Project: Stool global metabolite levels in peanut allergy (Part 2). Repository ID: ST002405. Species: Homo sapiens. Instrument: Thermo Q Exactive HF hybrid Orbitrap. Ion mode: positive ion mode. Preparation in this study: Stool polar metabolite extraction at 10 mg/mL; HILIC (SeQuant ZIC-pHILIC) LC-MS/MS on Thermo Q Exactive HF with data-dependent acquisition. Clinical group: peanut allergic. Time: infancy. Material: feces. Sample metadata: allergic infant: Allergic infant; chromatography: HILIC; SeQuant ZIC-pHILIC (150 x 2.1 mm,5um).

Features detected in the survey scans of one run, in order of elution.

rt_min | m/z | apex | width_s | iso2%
7.61 | 132.086 | 5.9e5 | 10 | -
7.61 | 217.096 | 2.0e5 | 18 | -
7.61 | 131.630 | 1.7e5 | 11 | -
7.61 | 96.224 | 1.5e5 | 6 | -
7.61 | 86.362 | 1.5e5 | 6 | -
7.64 | 344.180 | 7.8e5 | 18 | -
7.64 | 262.166 | 7.4e5 | 15 | -
7.64 | 254.115 | 5.1e5 | 13 | -
7.64 | 327.157 | 4.6e5 | 21 | -
7.64 | 131.743 | 4.0e5 | 28 | -
7.64 | 267.122 | 4.0e5 | 12 | -
7.64 | 377.235 | 3.7e5 | 11 | -
7.64 | 132.463 | 3.5e5 | 28 | -
7.64 | 263.195 | 2.4e5 | 10 | -
7.64 | 167.090 | 2.2e5 | 8 | -
7.64 | 245.140 | 1.9e5 | 10 | -
7.64 | 175.072 | 1.9e5 | 13 | -
7.64 | 110.072 | 1.6e5 | 11 | -
7.67 | 327.154 | 7.4e5 | 16 | -
7.67 | 186.077 | 6.6e5 | 12 | -
7.67 | 344.183 | 5.5e5 | 22 | -
7.67 | 92.111 | 4.5e5 | 16 | -
7.67 | 223.072 | 4.3e5 | 10 | -
7.67 | 200.103 | 3.0e5 | 10 | -
7.67 | 214.070 | 2.9e5 | 8 | -
7.67 | 242.103 | 2.8e5 | 33 | -
7.67 | 232.128 | 2.4e5 | 10 | -
7.67 | 372.179 | 2.2e5 | 10 | -
7.67 | 118.050 | 2.0e5 | 11 | -
7.70 | 132.047 | 5.6e5 | 34 | -
7.70 | 423.196 | 5.3e5 | 12 | -
7.70 | 232.130 | 5.2e5 | 10 | -
7.70 | 245.149 | 4.7e5 | 23 | -
7.70 | 221.093 | 4.7e5 | 20 | -
7.70 | 138.116 | 4.1e5 | 16 | -
7.70 | 131.770 | 3.4e5 | 24 | -
7.70 | 214.072 | 3.2e5 | 11 | -
7.70 | 132.122 | 2.7e5 | 16 | -
7.70 | 187.108 | 2.5e5 | 17 | -
7.70 | 244.131 | 2.2e5 | 16 | -
7.70 | 372.175 | 2.2e5 | 11 | -
7.70 | 114.067 | 2.0e5 | 15 | -
7.70 | 245.137 | 2.0e5 | 16 | -
7.70 | 73.029 | 1.9e5 | 16 | -
7.72 | 213.086 | 7.4e5 | 13 | -
7.72 | 116.071 | 7.3e5 | 8 | -
7.72 | 242.101 | 5.2e5 | 10 | -
7.72 | 294.118 | 4.6e5 | 12 | -
7.72 | 159.066 | 1.9e5 | 10 | -
7.72 | 276.107 | 1.8e5 | 8 | -
7.75 | 169.097 | 8.9e5 | 12 | -
7.75 | 268.136 | 8.5e5 | 15 | -
7.75 | 292.105 | 6.2e5 | 24 | -
7.75 | 132.157 | 5.7e5 | 16 | -
7.75 | 213.088 | 5.7e5 | 16 | -
7.75 | 215.104 | 4.6e5 | 22 | -
7.75 | 217.118 | 3.3e5 | 26 | -
7.75 | 132.436 | 2.9e5 | 19 | -
7.78 | 301.138 | 5.8e5 | 12 | -
7.78 | 130.023 | 4.2e5 | 10 | -
7.78 | 164.092 | 4.1e5 | 15 | -
7.78 | 219.097 | 2.5e5 | 12 | -
7.81 | 140.668 | 9.0e5 | 7 | -
7.81 | 141.464 | 8.3e5 | 10 | -
7.81 | 227.110 | 7.5e5 | 13 | -
7.81 | 148.043 | 7.3e5 | 9 | -
7.81 | 131.742 | 6.7e5 | 34 | -
7.81 | 280.140 | 5.7e5 | 13 | -
7.81 | 184.059 | 5.4e5 | 12 | -
7.81 | 301.141 | 4.7e5 | 13 | -
7.81 | 445.227 | 4.1e5 | 18 | -
7.81 | 92.111 | 3.9e5 | 7 | -
7.81 | 199.083 | 3.5e5 | 18 | -
7.81 | 445.232 | 3.4e5 | 7 | -
7.81 | 132.066 | 3.2e5 | 10 | -
7.81 | 328.158 | 2.6e5 | 13 | -
7.81 | 285.108 | 2.6e5 | 7 | -
7.81 | 260.149 | 2.5e5 | 18 | -
7.81 | 337.137 | 1.3e5 | 11 | -
7.83 | 162.038 | 9.3e5 | 18 | -
7.83 | 122.072 | 8.7e5 | 10 | -
7.83 | 162.055 | 8.0e5 | 5 | -
7.83 | 215.139 | 7.3e5 | 15 | -
7.83 | 292.101 | 7.2e5 | 13 | -
7.83 | 203.138 | 6.5e5 | 18 | -
7.83 | 247.113 | 6.3e5 | 28 | -
7.83 | 132.120 | 4.4e5 | 29 | -
7.83 | 140.669 | 4.2e5 | 12 | -
7.83 | 281.126 | 4.0e5 | 8 | -
7.83 | 230.042 | 3.3e5 | 13 | -
7.83 | 140.700 | 2.8e5 | 7 | -
7.83 | 239.104 | 2.8e5 | 18 | -
7.83 | 314.084 | 2.6e5 | 10 | -
7.83 | 141.434 | 2.0e5 | 10 | -
7.83 | 161.587 | 1.7e5 | 14 | -
7.83 | 206.082 | 1.3e5 | 22 | -
7.83 | 162.567 | 1.2e5 | 8 | -
7.86 | 144.066 | 9.3e5 | 13 | -
7.86 | 329.147 | 7.5e5 | 15 | -
7.86 | 299.125 | 7.2e5 | 17 | -
7.86 | 248.095 | 6.3e5 | 12 | -
7.86 | 140.071 | 6.3e5 | 10 | -
7.86 | 147.077 | 5.4e5 | 12 | -
7.86 | 215.140 | 5.2e5 | 16 | -
7.86 | 280.138 | 4.4e5 | 23 | -
7.86 | 130.077 | 3.5e5 | 10 | -
7.86 | 281.123 | 2.7e5 | 8 | -
7.89 | 203.140 | 6.6e5 | 15 | -
7.89 | 299.122 | 6.4e5 | 18 | -
7.89 | 339.154 | 5.8e5 | 13 | -
7.89 | 118.086 | 4.6e5 | 5 | -
7.89 | 230.043 | 4.1e5 | 10 | -
7.89 | 141.005 | 3.9e5 | 13 | -
7.89 | 322.196 | 2.9e5 | 12 | -
7.89 | 360.201 | 2.8e5 | 8 | -
7.89 | 74.097 | 2.5e5 | 10 | -
7.92 | 329.144 | 7.0e5 | 15 | -
7.92 | 147.065 | 6.6e5 | 23 | -
7.92 | 206.103 | 4.3e5 | 10 | -
7.92 | 208.119 | 2.9e5 | 10 | -
7.92 | 81.053 | 2.1e5 | 8 | -
7.95 | 144.066 | 7.1e5 | 10 | -
7.95 | 132.464 | 5.3e5 | 39 | -
7.95 | 423.199 | 4.5e5 | 17 | -
7.95 | 114.092 | 4.5e5 | 21 | -
7.95 | 196.097 | 3.7e5 | 8 | -
7.95 | 129.055 | 3.1e5 | 8 | -
7.95 | 126.055 | 2.2e5 | 15 | -
7.95 | 248.113 | 2.2e5 | 8 | -
7.95 | 228.051 | 2.1e5 | 10 | -
7.95 | 341.181 | 1.7e5 | 16 | -
7.97 | 153.066 | 4.9e5 | 7 | -
7.97 | 339.157 | 4.9e5 | 10 | -
7.97 | 132.084 | 4.1e5 | 8 | -
7.97 | 217.119 | 3.2e5 | 34 | -
7.97 | 195.049 | 3.1e5 | 21 | -
7.97 | 132.120 | 3.0e5 | 18 | -
7.97 | 239.101 | 3.0e5 | 8 | -
7.97 | 242.115 | 3.0e5 | 22 | -
7.97 | 315.160 | 2.7e5 | 11 | -
7.97 | 197.091 | 2.7e5 | 15 | -
7.97 | 329.136 | 2.3e5 | 6 | -
7.97 | 205.090 | 2.2e5 | 15 | -
7.97 | 305.170 | 2.0e5 | 14 | -
7.97 | 335.181 | 1.9e5 | 10 | -
7.97 | 132.043 | 1.8e5 | 11 | -
7.97 | 274.092 | 1.4e5 | 28 | -
7.97 | 107.871 | 1.4e5 | 23 | -
8.00 | 92.111 | 8.3e5 | 17 | -
8.00 | 173.129 | 6.4e5 | 19 | -
8.00 | 86.111 | 5.8e5 | 28 | -
8.00 | 353.194 | 5.2e5 | 13 | -
8.00 | 86.083 | 5.0e5 | 11 | -
8.00 | 197.093 | 4.3e5 | 19 | -
8.00 | 211.068 | 4.1e5 | 8 | -
8.00 | 315.157 | 3.9e5 | 12 | -
8.00 | 142.086 | 3.2e5 | 10 | -
8.00 | 172.060 | 2.5e5 | 21 | -
8.00 | 249.123 | 2.0e5 | 16 | -
8.00 | 87.094 | 1.9e5 | 8 | -
8.00 | 132.161 | 1.8e5 | 16 | -
8.00 | 305.173 | 1.7e5 | 13 | -
8.00 | 107.876 | 1.5e5 | 16 | -
8.00 | 132.009 | 1.4e5 | 16 | -
8.03 | 320.180 | 9.2e5 | 13 | -
8.03 | 326.183 | 5.1e5 | 14 | -
8.03 | 178.054 | 4.3e5 | 14 | -
8.03 | 199.079 | 3.9e5 | 19 | -
8.03 | 211.070 | 3.7e5 | 13 | -
8.03 | 159.077 | 3.5e5 | 19 | -
8.03 | 140.071 | 3.4e5 | 6 | -
8.03 | 242.113 | 2.9e5 | 18 | -
8.03 | 304.160 | 2.7e5 | 11 | -
8.03 | 182.081 | 2.5e5 | 8 | -
8.03 | 304.163 | 2.3e5 | 11 | -
8.03 | 289.091 | 2.2e5 | 10 | -
8.03 | 296.169 | 2.0e5 | 6 | -
8.03 | 309.129 | 1.4e5 | 18 | -
8.05 | 132.087 | 6.1e5 | 14 | -
8.05 | 353.190 | 5.9e5 | 17 | -
8.05 | 220.117 | 4.4e5 | 23 | -
8.05 | 397.196 | 4.0e5 | 13 | -
8.05 | 212.114 | 3.9e5 | 21 | -
8.05 | 208.061 | 3.8e5 | 6 | -
8.05 | 131.743 | 3.5e5 | 6 | -
8.05 | 153.066 | 3.1e5 | 17 | -
8.05 | 218.140 | 2.6e5 | 11 | -
8.05 | 172.061 | 2.4e5 | 9 | -
8.05 | 398.199 | 2.4e5 | 11 | -
8.05 | 263.196 | 2.2e5 | 13 | -
8.05 | 236.093 | 1.8e5 | 12 | -
8.05 | 246.098 | 1.5e5 | 4 | -
8.08 | 266.103 | 7.4e5 | 16 | -
8.08 | 326.179 | 5.8e5 | 14 | -
8.08 | 196.098 | 5.4e5 | 13 | -
8.08 | 212.112 | 5.1e5 | 14 | -
8.08 | 132.080 | 3.2e5 | 11 | -
8.08 | 217.069 | 2.9e5 | 9 | -
8.08 | 218.138 | 2.0e5 | 13 | -
8.08 | 332.206 | 1.8e5 | 16 | -
8.08 | 171.149 | 1.7e5 | 9 | -
8.08 | 163.061 | 1.5e5 | 11 | -
8.11 | 266.101 | 9.2e5 | 11 | -
8.11 | 173.067 | 5.1e5 | 21 | -
8.11 | 187.108 | 4.7e5 | 45 | -
8.11 | 244.081 | 4.3e5 | 11 | -
8.11 | 167.057 | 4.1e5 | 16 | -
8.11 | 195.050 | 3.8e5 | 11 | -
8.11 | 160.074 | 3.0e5 | 9 | -
8.11 | 132.435 | 2.4e5 | 16 | -
8.11 | 276.108 | 2.1e5 | 17 | -
8.11 | 131.630 | 1.8e5 | 8 | -
8.11 | 128.071 | 1.7e5 | 11 | -
8.11 | 129.055 | 1.6e5 | 13 | -
8.13 | 220.119 | 5.0e5 | 19 | -
8.13 | 294.120 | 4.1e5 | 19 | -
8.13 | 144.066 | 4.0e5 | 8 | -
8.13 | 187.107 | 3.5e5 | 14 | -
8.13 | 131.770 | 2.5e5 | 17 | -
8.13 | 295.142 | 2.4e5 | 5 | -
8.13 | 230.104 | 1.9e5 | 9 | -
8.13 | 300.142 | 1.9e5 | 19 | -
8.13 | 249.125 | 1.8e5 | 11 | -
8.13 | 213.099 | 1.8e5 | 9 | -
8.13 | 224.139 | 1.6e5 | 24 | -
8.13 | 146.981 | 1.6e5 | 11 | -
8.13 | 311.144 | 1.3e5 | 14 | -
8.13 | 199.071 | 1.3e5 | 13 | -
8.16 | 175.113 | 2.8e5 | 18 | -
8.16 | 422.273 | 1.9e5 | 16 | -
8.16 | 217.068 | 1.9e5 | 16 | -
8.16 | 176.069 | 1.6e5 | 19 | -
8.18 | 154.073 | 6.1e5 | 18 | -
8.18 | 299.097 | 4.8e5 | 16 | -
8.18 | 295.138 | 1.7e5 | 17 | -
8.18 | 133.072 | 1.5e5 | 6 | -
8.18 | 449.229 | 1.5e5 | 9 | -
8.21 | 232.119 | 5.8e5 | 20 | -
8.21 | 213.086 | 3.2e5 | 15 | -
8.21 | 262.127 | 2.9e5 | 25 | -
8.21 | 213.088 | 2.8e5 | 21 | -
8.21 | 150.125 | 2.5e5 | 10 | -
8.21 | 230.101 | 2.5e5 | 17 | -
8.21 | 214.091 | 2.1e5 | 10 | -
8.21 | 205.152 | 1.8e5 | 10 | -
8.21 | 309.690 | 1.6e5 | 16 | -
8.21 | 269.113 | 1.5e5 | 21 | -
8.21 | 86.359 | 1.3e5 | 11 | -
8.21 | 140.035 | 1.2e5 | 14 | -
8.24 | 232.117 | 4.9e5 | 22 | -
8.24 | 303.156 | 4.8e5 | 22 | -
8.24 | 299.100 | 4.7e5 | 13 | -
8.24 | 183.074 | 4.0e5 | 14 | -
8.24 | 114.055 | 3.8e5 | 15 | -
8.24 | 138.049 | 3.3e5 | 10 | -
8.24 | 310.141 | 2.6e5 | 11 | -
8.24 | 262.130 | 2.6e5 | 23 | -
8.24 | 368.132 | 2.3e5 | 8 | -
8.24 | 227.080 | 2.2e5 | 14 | -
8.24 | 161.055 | 1.8e5 | 13 | -
8.24 | 265.153 | 1.7e5 | 8 | -
8.24 | 150.462 | 1.7e5 | 13 | -
8.24 | 162.089 | 1.6e5 | 10 | -
8.24 | 149.656 | 1.6e5 | 13 | -
8.24 | 390.714 | 1.6e5 | 15 | -
8.24 | 201.087 | 1.6e5 | 10 | -
8.24 | 254.151 | 1.3e5 | 13 | -
8.26 | 190.098 | 8.9e5 | 13 | -
8.26 | 226.016 | 8.3e5 | 14 | -
8.26 | 181.050 | 5.1e5 | 13 | -
8.26 | 192.087 | 4.8e5 | 14 | -
8.26 | 151.056 | 4.6e5 | 20 | -
8.26 | 351.165 | 3.6e5 | 12 | -
8.26 | 205.043 | 3.6e5 | 14 | -
8.26 | 149.623 | 3.4e5 | 14 | -
8.26 | 152.128 | 3.4e5 | 30 | -
8.26 | 307.159 | 2.4e5 | 11 | -
8.26 | 178.071 | 2.3e5 | 16 | -
8.26 | 208.081 | 2.0e5 | 11 | -
8.26 | 227.078 | 1.8e5 | 19 | -
8.26 | 292.185 | 1.7e5 | 13 | -
8.26 | 90.092 | 1.7e5 | 10 | -
8.26 | 148.074 | 1.6e5 | 12 | -
8.26 | 322.148 | 1.5e5 | 8 | -
8.26 | 225.119 | 1.4e5 | 22 | -
8.29 | 157.096 | 5.5e5 | 7 | -
8.29 | 130.050 | 5.4e5 | 6 | -
8.29 | 150.028 | 4.4e5 | 11 | -
8.29 | 146.060 | 4.1e5 | 16 | -
8.29 | 86.061 | 4.0e5 | 16 | -
8.29 | 289.141 | 3.6e5 | 14 | -
8.29 | 147.109 | 3.1e5 | 14 | -
8.29 | 208.082 | 3.0e5 | 14 | -
8.29 | 409.185 | 2.4e5 | 16 | -
8.29 | 307.163 | 2.1e5 | 10 | -
8.29 | 272.123 | 1.9e5 | 14 | -
8.29 | 87.101 | 1.9e5 | 11 | -
8.29 | 183.084 | 1.7e5 | 14 | -
8.29 | 161.129 | 1.7e5 | 13 | -
8.29 | 365.184 | 1.5e5 | 8 | -
8.29 | 133.059 | 1.4e5 | 13 | -
8.29 | 74.061 | 1.3e5 | 10 | -
8.32 | 102.056 | 7.4e5 | 16 | -
8.32 | 303.153 | 5.8e5 | 16 | -
8.32 | 255.144 | 5.8e5 | 14 | -
8.32 | 148.043 | 4.9e5 | 17 | -
8.32 | 205.150 | 4.0e5 | 17 | -
8.32 | 289.138 | 3.7e5 | 22 | -
8.32 | 155.069 | 3.5e5 | 16 | -
8.32 | 163.133 | 2.9e5 | 14 | -
8.32 | 205.046 | 2.8e5 | 14 | -
8.32 | 159.076 | 2.3e5 | 12 | -
8.32 | 173.045 | 2.3e5 | 9 | -
8.32 | 109.064 | 2.2e5 | 10 | -
8.32 | 206.095 | 1.8e5 | 11 | -
8.32 | 365.180 | 1.8e5 | 11 | -
8.32 | 88.091 | 1.5e5 | 17 | -
8.32 | 296.114 | 1.4e5 | 17 | -
8.32 | 254.149 | 1.3e5 | 16 | -
8.35 | 139.018 | 2.5e5 | 9 | -
8.35 | 172.097 | 1.6e5 | 13 | -
8.35 | 105.057 | 1.5e5 | 9 | -
8.35 | 118.066 | 1.4e5 | 17 | -
8.35 | 273.108 | 1.3e5 | 23 | -
8.35 | 293.144 | 1.3e5 | 13 | -
8.35 | 130.065 | 1.3e5 | 9 | -
8.37 | 196.072 | 8.7e5 | 12 | -
8.37 | 231.116 | 7.0e5 | 12 | -
8.37 | 295.127 | 4.4e5 | 16 | -
8.37 | 114.092 | 3.1e5 | 14 | -
8.37 | 153.066 | 2.5e5 | 9 | -
8.37 | 139.051 | 2.4e5 | 9 | -
8.37 | 144.081 | 2.3e5 | 7 | -
8.37 | 74.097 | 2.2e5 | 9 | -
8.37 | 208.118 | 1.6e5 | 12 | -
8.37 | 153.077 | 1.6e5 | 8 | -
8.40 | 261.143 | 8.1e5 | 32 | -
8.40 | 255.146 | 3.3e5 | 14 | -
8.40 | 82.053 | 3.3e5 | 7 | -
8.40 | 213.124 | 3.1e5 | 17 | -
8.40 | 213.122 | 2.8e5 | 19 | -
8.40 | 84.081 | 2.2e5 | 21 | -
8.40 | 164.067 | 1.9e5 | 28 | -
8.40 | 156.631 | 1.7e5 | 15 | -
8.40 | 331.098 | 1.6e5 | 17 | -
8.40 | 157.493 | 1.5e5 | 15 | -
8.40 | 250.127 | 1.5e5 | 17 | -
8.40 | 245.187 | 1.3e5 | 14 | -
8.40 | 281.111 | 1.3e5 | 19 | -
8.42 | 371.146 | 6.5e5 | 17 | -
8.42 | 371.150 | 5.5e5 | 20 | 30
8.42 | 157.027 | 4.8e5 | 7 | -
8.42 | 156.594 | 4.6e5 | 8 | -
8.42 | 295.130 | 4.1e5 | 19 | -
8.42 | 157.132 | 2.9e5 | 14 | -
8.42 | 185.063 | 2.4e5 | 17 | -
8.42 | 339.154 | 2.1e5 | 17 | -
8.42 | 278.122 | 1.9e5 | 18 | -
8.42 | 296.133 | 1.6e5 | 7 | -
8.42 | 326.146 | 1.6e5 | 12 | -
8.42 | 272.125 | 1.5e5 | 11 | -
8.42 | 230.177 | 1.4e5 | 17 | -
8.42 | 216.088 | 1.4e5 | 7 | -
8.42 | 602.257 | 1.3e5 | 7 | -
8.44 | 224.093 | 7.9e5 | 18 | -
8.44 | 426.189 | 4.6e5 | 12 | -
8.44 | 191.102 | 3.9e5 | 9 | -
8.44 | 398.164 | 3.4e5 | 20 | -
8.44 | 288.109 | 3.0e5 | 30 | -
8.44 | 179.043 | 2.6e5 | 9 | -
8.44 | 82.053 | 2.4e5 | 9 | -
8.44 | 226.108 | 2.2e5 | 22 | -
8.44 | 250.130 | 2.0e5 | 11 | -
8.44 | 146.981 | 1.9e5 | 11 | -
8.44 | 326.143 | 1.8e5 | 15 | -
8.44 | 251.102 | 1.8e5 | 12 | -
8.44 | 237.086 | 1.4e5 | 9 | -
8.44 | 114.067 | 1.4e5 | 15 | -
8.44 | 242.159 | 1.3e5 | 35 | -
8.44 | 331.102 | 1.2e5 | 14 | -
8.47 | 420.150 | 5.6e5 | 14 | -
8.47 | 224.091 | 5.1e5 | 17 | -
8.47 | 426.185 | 5.1e5 | 19 | -
8.47 | 157.040 | 4.0e5 | 12 | -
8.47 | 326.122 | 2.7e5 | 17 | -
8.47 | 189.088 | 2.2e5 | 15 | -
8.47 | 339.156 | 1.8e5 | 14 | -
8.47 | 158.028 | 1.7e5 | 11 | -
8.47 | 210.076 | 1.6e5 | 8 | -
8.47 | 382.180 | 1.6e5 | 14 | -
8.47 | 236.091 | 1.4e5 | 22 | -
8.47 | 254.115 | 1.3e5 | 8 | -
8.47 | 259.103 | 1.2e5 | 16 | -
8.50 | 465.168 | 7.4e5 | 16 | -
8.50 | 420.146 | 6.5e5 | 14 | -
8.50 | 236.112 | 3.9e5 | 20 | -
8.50 | 171.113 | 3.8e5 | 48 | -
8.50 | 353.194 | 3.8e5 | 20 | -
8.50 | 288.106 | 3.8e5 | 25 | -
8.50 | 398.168 | 3.0e5 | 18 | -
